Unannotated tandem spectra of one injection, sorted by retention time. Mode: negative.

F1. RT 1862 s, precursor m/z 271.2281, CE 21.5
large: 112.9842,271.2280. small: 59.0122,68.9941,177.8444,226.9774.

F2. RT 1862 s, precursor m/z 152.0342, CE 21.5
large: 152.0342. small: 108.0441,109.0280,120.8951,122.0356.

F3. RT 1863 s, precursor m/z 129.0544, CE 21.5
large: 85.0279,129.0548. medium: 61.9869,97.1360,99.9249,101.0230.

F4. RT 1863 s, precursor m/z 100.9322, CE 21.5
large: 100.9321. small: 57.9225,64.0270.

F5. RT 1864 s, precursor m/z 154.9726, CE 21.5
large: 112.9842. medium: 60.9856,68.9942. small: 58.9900,101.0370,111.0436,111.0799,154.9728.

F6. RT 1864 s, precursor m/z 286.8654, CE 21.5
large: 254.8752. medium: 112.9842,160.8879. small: 286.8651.

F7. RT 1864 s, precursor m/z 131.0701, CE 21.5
large: 85.0643,87.0436,131.0699. medium: 99.9242. small: 75.9217,80.0377.

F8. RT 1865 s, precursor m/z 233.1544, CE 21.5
large: 138.9987,233.1519. medium: 112.9842,200.9395,201.9399. small: 83.0487,137.0030,157.8845,158.8918,159.0650,159.8928,188.9418,200.8654,201.8640.

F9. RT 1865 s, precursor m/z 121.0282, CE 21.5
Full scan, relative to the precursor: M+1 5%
large: 121.0282. small: 51.1471,51.2297,53.6922,53.7131,55.8683,70.8206,89.3443,92.8421,94.0285,107.9701.

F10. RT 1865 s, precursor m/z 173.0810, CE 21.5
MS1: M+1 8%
large: 111.0802,173.0810. small: 59.0123,71.0779,74.0615,78.9530,112.9842,127.1118,129.0540,129.0909,129.8779,155.8855,156.8941,163.8177.

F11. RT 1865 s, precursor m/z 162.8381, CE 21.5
large: 162.8382. medium: 70.8832,119.0487. small: 52.8965,69.0241,71.0126,88.0826,118.9914,156.1179.

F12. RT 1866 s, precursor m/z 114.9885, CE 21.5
large: 68.9943,99.9244. small: 66.0445,71.0122,71.0487,97.9298,98.0230,114.9885.

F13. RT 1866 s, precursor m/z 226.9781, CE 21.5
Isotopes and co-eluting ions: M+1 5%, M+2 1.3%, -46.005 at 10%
large: 112.9842. small: 68.9942.

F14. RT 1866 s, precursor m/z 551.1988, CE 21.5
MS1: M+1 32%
large: 112.9842. small: 68.9943.

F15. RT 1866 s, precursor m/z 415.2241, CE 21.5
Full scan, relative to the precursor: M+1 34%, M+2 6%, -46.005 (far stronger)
large: 75.0947,112.9840,212.9102,251.9275,298.3324,350.1388,392.2785.

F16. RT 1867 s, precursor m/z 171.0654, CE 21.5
large: 74.9603,76.9560,112.9843,127.0750,171.0651. medium: 109.0648. small: 56.9959,120.8862,127.1112.

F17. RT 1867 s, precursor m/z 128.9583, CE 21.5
large: 85.0281. medium: 58.9923,88.0227,99.9245,101.0230.

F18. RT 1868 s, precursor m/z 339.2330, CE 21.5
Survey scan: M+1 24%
large: 339.2329. small: 163.1115.

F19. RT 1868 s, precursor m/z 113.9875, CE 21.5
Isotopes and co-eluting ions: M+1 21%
large: 68.9942,69.9976. medium: 69.8976,113.9875. small: 57.0330,59.0487,97.9297.

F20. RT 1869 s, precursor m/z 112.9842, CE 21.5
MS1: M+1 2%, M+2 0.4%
large: 68.9942. small: 59.0487,112.9842.

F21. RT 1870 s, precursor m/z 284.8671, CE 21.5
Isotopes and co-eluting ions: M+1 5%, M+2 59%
large: 252.8769. medium: 158.8892. small: 112.9842,284.8674.

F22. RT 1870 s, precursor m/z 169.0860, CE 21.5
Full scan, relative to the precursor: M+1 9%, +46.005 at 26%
large: 125.0959,169.0861. medium: 97.0642,125.0594. small: 57.0327,57.0862,64.0117,71.0487,123.0796,141.0904,148.1770.

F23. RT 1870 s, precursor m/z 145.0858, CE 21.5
large: 83.0488,100.9322,115.9193. medium: 99.0798,101.0593,145.0858. small: 59.0258,99.9240,116.9195,116.9273,138.0395.

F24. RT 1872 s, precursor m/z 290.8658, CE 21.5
large: 258.8757. small: 164.8882,258.9048,290.8663.

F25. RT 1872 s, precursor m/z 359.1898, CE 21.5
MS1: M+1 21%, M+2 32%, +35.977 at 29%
large: 70.0619,233.1657. medium: 112.9839,295.1805,333.9488. small: 150.0952.

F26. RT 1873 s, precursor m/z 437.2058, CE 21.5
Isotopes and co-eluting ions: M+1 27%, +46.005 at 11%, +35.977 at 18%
large: 112.9842. small: 68.9942.

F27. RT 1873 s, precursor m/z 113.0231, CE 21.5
large: 68.9942. small: 59.0487.

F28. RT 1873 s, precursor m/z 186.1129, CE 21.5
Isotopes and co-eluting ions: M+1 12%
large: 125.0958,186.1127. medium: 158.8923. small: 59.0123,97.0639,99.9241,112.9844,141.9043,142.1226,142.8966,143.0707,169.0087,169.0865.

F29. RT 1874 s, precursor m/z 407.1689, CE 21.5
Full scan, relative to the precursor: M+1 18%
large: 112.9843. medium: 70.2995. small: 51.6773,62.9002,68.9943,70.2954.

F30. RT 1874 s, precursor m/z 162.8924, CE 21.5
large: 162.8925. small: 87.0319,91.0212,96.9063,104.9491,118.9912,119.0489.

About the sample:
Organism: Solanum lycopersicum
Mass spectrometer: Thermo Q Exactive Plus Orbitrap
Treatment: hypoxia (48 h waterlogging)
Strain: Moneymaker
Material: roots
Extract: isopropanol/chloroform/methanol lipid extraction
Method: C30 reversed phase, negative mode
Sample: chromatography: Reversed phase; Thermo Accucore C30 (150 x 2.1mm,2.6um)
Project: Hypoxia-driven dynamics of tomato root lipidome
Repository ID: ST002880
